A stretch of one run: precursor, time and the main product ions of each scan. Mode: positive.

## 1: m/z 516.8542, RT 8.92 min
481.2610 / 0.21
474.1785 / 0.23
377.2147 / 0.39
333.1880 / 0.41
289.1597 / 0.26
221.1370 / 0.29
177.1122 / 0.73
166.0895 / 0.41
144.0775 / 0.49
133.0852 / 1.00

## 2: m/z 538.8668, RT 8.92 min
333.1904 / 0.41
177.1102 / 0.47
144.0757 / 0.61
133.0855 / 1.00

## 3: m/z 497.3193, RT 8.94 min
497.3189 / 1.00
495.3092 / 0.01
494.8080 / 0.03
481.2679 / 0.01
413.2862 / 0.01
377.2138 / 0.02
333.1891 / 0.03
289.1630 / 0.02
188.1020 / 0.01
177.1138 / 0.03
166.0904 / 0.02
144.0748 / 0.02
133.0855 / 0.02
102.0647 / 0.01

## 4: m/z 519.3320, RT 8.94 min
519.3309 / 1.00
517.3729 / 0.05
517.3262 / 0.02
516.8251 / 0.03
474.1800 / 0.03
333.1888 / 0.04
221.1352 / 0.03
177.1122 / 0.05
166.0885 / 0.03
144.0777 / 0.04
133.0842 / 0.05

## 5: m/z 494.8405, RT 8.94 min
481.2612 / 0.31
463.2552 / 0.19
457.3121 / 0.21
437.2327 / 0.20
419.2292 / 0.25
377.2122 / 0.50
375.1962 / 0.21
333.1866 / 0.51
289.1629 / 0.43
221.1392 / 0.27
178.1152 / 0.22
177.1120 / 1.00
166.0905 / 0.24
144.0763 / 0.70
134.0886 / 0.27
133.0864 / 0.91
117.0938 / 0.22

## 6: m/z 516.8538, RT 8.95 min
474.1770 / 0.51
333.1840 / 0.56
188.1005 / 0.43
177.1107 / 1.00
166.0909 / 0.48
144.0785 / 0.76
133.0858 / 0.87

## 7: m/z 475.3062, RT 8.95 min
475.3056 / 1.00
473.3452 / 0.07
472.8000 / 0.03
472.2985 / 0.02
437.2318 / 0.02
433.1889 / 0.02
333.1890 / 0.02
221.1397 / 0.02
177.1110 / 0.04
144.0757 / 0.02
133.0851 / 0.03
102.0675 / 0.03

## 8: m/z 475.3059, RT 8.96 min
475.3055 / 1.00
473.3473 / 0.05
472.7961 / 0.02
472.2935 / 0.03
457.3134 / 0.01
437.2388 / 0.01
419.2268 / 0.01
399.3093 / 0.02
377.2132 / 0.02
333.1869 / 0.02
331.1691 / 0.01
289.1610 / 0.01
277.0904 / 0.01
177.1127 / 0.03
144.0758 / 0.03
133.0862 / 0.03
131.0691 / 0.01

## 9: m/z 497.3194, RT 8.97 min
497.3185 / 1.00
495.3112 / 0.03
494.8159 / 0.02
494.3079 / 0.02
481.2586 / 0.02
377.2102 / 0.02
333.1910 / 0.04
177.1117 / 0.03
144.0746 / 0.03
133.0847 / 0.03

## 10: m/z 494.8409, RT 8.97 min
481.2653 / 0.40
377.2108 / 0.49
333.1900 / 0.46
177.1111 / 0.41
144.0771 / 0.49
133.0871 / 1.00

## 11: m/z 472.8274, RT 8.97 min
437.2383 / 0.25
435.2290 / 0.22
421.2372 / 0.24
419.2218 / 0.20
377.2139 / 0.62
333.1873 / 0.50
289.1618 / 0.36
233.0696 / 0.33
221.1387 / 0.35
177.1115 / 1.00
166.0907 / 0.26
144.0763 / 0.62
133.0859 / 0.65

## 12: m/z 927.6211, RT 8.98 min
927.6235 / 1.00

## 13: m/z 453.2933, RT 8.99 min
453.2923 / 1.00
450.7885 / 0.04
450.2860 / 0.03
437.2360 / 0.02
377.2142 / 0.03
333.1892 / 0.03
188.0984 / 0.02
177.1113 / 0.02
144.0767 / 0.02
133.0851 / 0.04

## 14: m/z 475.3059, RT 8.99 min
475.3049 / 1.00
473.3396 / 0.06
472.7995 / 0.02
472.2917 / 0.04
399.3095 / 0.03
377.2141 / 0.03
333.1842 / 0.02
177.1115 / 0.03
166.0892 / 0.02
144.0764 / 0.03
133.0843 / 0.03

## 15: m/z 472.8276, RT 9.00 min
463.2464 / 0.47
377.2165 / 0.98
289.1589 / 0.54
177.1107 / 1.00
144.0799 / 0.47
133.0847 / 0.63

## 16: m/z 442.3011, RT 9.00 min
437.2362 / 0.31
333.1887 / 0.71
311.2930 / 1.00
289.1663 / 0.51
177.1105 / 0.52
144.0759 / 0.34
133.0875 / 0.81

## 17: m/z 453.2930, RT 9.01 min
453.2928 / 1.00
451.2843 / 0.02
450.7837 / 0.04
450.2896 / 0.02
437.2361 / 0.03
333.1886 / 0.04
289.1617 / 0.03
177.1135 / 0.03
144.0777 / 0.03
133.0870 / 0.04

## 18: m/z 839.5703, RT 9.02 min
839.5704 / 1.00
133.0843 / 0.01

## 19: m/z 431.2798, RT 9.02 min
431.2794 / 1.00
429.3163 / 0.07
429.2791 / 0.05
428.7722 / 0.05
428.2744 / 0.03
177.1120 / 0.05
145.0171 / 0.03
144.0769 / 0.04
133.0856 / 0.08

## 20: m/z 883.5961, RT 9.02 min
883.5958 / 1.00

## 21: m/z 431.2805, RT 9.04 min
431.2786 / 1.00
429.2692 / 0.05
428.7680 / 0.07
428.2710 / 0.06
133.0855 / 0.06

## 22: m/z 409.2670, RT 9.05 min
409.2670 / 1.00
407.2614 / 0.17
406.7615 / 0.28
233.0743 / 0.15

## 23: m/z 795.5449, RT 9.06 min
795.5457 / 1.00

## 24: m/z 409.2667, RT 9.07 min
409.2647 / 1.00
406.7575 / 0.33
352.3572 / 0.30

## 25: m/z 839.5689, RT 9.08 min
839.5684 / 1.00

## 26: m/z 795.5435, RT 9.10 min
795.5440 / 1.00
707.4959 / 0.01

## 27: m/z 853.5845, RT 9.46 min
853.5850 / 1.00
427.2036 / 0.02

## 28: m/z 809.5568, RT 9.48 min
809.5574 / 1.00
427.2091 / 0.09

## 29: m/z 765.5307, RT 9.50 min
765.5317 / 1.00
764.4742 / 0.03

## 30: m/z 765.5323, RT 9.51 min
765.5324 / 1.00

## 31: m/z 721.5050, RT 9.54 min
721.5051 / 1.00
333.1509 / 0.02

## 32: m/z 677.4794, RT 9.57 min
677.4781 / 1.00

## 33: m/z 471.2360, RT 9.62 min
471.2365 / 1.00
469.3104 / 0.03
391.2788 / 0.06
367.2881 / 0.02
347.2536 / 0.02
144.9344 / 0.03
142.9382 / 0.15

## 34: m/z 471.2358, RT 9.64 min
471.2349 / 1.00
391.2816 / 0.04
142.9388 / 0.21

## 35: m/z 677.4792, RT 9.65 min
677.4808 / 1.00
676.4199 / 0.06
676.0771 / 0.06

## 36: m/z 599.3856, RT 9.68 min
599.3861 / 1.00
177.1105 / 0.03
144.0760 / 0.03
133.0869 / 0.04

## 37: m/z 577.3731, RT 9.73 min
577.3730 / 1.00
575.4070 / 0.07
333.1852 / 0.04
177.1126 / 0.04
144.0770 / 0.05

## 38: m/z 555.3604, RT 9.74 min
555.3609 / 1.00
377.2115 / 0.03
333.1861 / 0.02
221.1403 / 0.02
188.1022 / 0.02
177.1130 / 0.02
166.0877 / 0.03
144.0762 / 0.04
133.0846 / 0.03

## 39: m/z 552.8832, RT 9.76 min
509.2444 / 0.56
413.3228 / 0.97
377.2140 / 0.46
333.1910 / 0.71
177.1125 / 0.52
166.0891 / 0.74
144.0749 / 1.00
133.0849 / 0.63

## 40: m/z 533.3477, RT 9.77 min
533.3472 / 1.00
531.3841 / 0.03
530.8491 / 0.03
457.3490 / 0.10
333.1877 / 0.02
188.1032 / 0.02
177.1111 / 0.03
166.0858 / 0.02
133.0860 / 0.04

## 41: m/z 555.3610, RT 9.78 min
555.3602 / 1.00
553.2682 / 0.08
515.2610 / 0.08
479.3371 / 0.08
439.3398 / 0.15

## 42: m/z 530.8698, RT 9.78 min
529.3649 / 0.78
525.2905 / 0.36
435.3701 / 0.49
421.2403 / 0.47
377.2163 / 0.85
333.1884 / 0.56
289.1595 / 0.32
239.1501 / 0.39
221.1395 / 0.41
177.1113 / 1.00
166.0902 / 0.52
133.0863 / 0.61

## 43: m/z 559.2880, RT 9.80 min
559.2881 / 1.00
479.3304 / 0.04
440.3397 / 0.02
439.3373 / 0.08
142.9384 / 0.04

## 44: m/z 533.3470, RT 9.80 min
533.3467 / 1.00
531.3839 / 0.06
457.3468 / 0.25
435.3648 / 0.03
377.2133 / 0.03
239.1485 / 0.03
199.0927 / 0.03
177.1117 / 0.03
166.0897 / 0.04
144.0743 / 0.03
133.0863 / 0.03

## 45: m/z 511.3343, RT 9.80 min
511.3346 / 1.00
508.8348 / 0.02
481.2636 / 0.02
421.2320 / 0.02
377.2131 / 0.02
375.1997 / 0.02
333.1837 / 0.03
221.1403 / 0.02
177.1130 / 0.04
166.0902 / 0.02
144.0769 / 0.03
133.0863 / 0.04

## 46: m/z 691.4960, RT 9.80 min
691.4953 / 1.00
367.1855 / 0.02

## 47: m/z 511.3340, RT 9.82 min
511.3333 / 1.00
509.3288 / 0.02
377.2083 / 0.02
333.1852 / 0.02
331.1744 / 0.02
177.1100 / 0.03
166.0892 / 0.03
144.0763 / 0.03
133.0861 / 0.02

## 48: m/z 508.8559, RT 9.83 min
481.2523 / 0.62
377.2144 / 0.91
333.1881 / 0.58
177.1093 / 0.81
144.0741 / 0.95
133.0874 / 1.00

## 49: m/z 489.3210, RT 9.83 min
489.3204 / 1.00
486.8103 / 0.03
481.2612 / 0.03
437.2362 / 0.03
421.2411 / 0.02
333.1874 / 0.04
177.1107 / 0.05
166.0894 / 0.02
144.0771 / 0.04
133.0848 / 0.05

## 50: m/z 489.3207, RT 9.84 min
489.3198 / 1.00
487.3586 / 0.04
486.8119 / 0.02
482.2696 / 0.02
481.2616 / 0.03
421.2351 / 0.01
377.2152 / 0.02
375.1968 / 0.02
334.1896 / 0.03
333.1883 / 0.03
289.1591 / 0.02
177.1110 / 0.05
166.0881 / 0.02
144.0760 / 0.02
133.0845 / 0.05

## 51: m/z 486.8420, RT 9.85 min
481.2635 / 0.37
463.2451 / 0.23
420.2271 / 0.24
377.2150 / 0.50
333.1871 / 0.36
289.1629 / 0.37
221.1364 / 0.40
177.1130 / 1.00
166.0889 / 0.53
144.0746 / 0.76
133.0857 / 0.99

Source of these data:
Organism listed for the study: Homo sapiens
MS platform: maXis
Preparation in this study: Dust extracts analysed by reversed-phase LC on a Bruker maXis QTOF, positive mode data-dependent MS/MS, m/z 50-2000, 16 min gradient.
Health: no asthma
Material: child mattress dust
Title: Mattress Dust
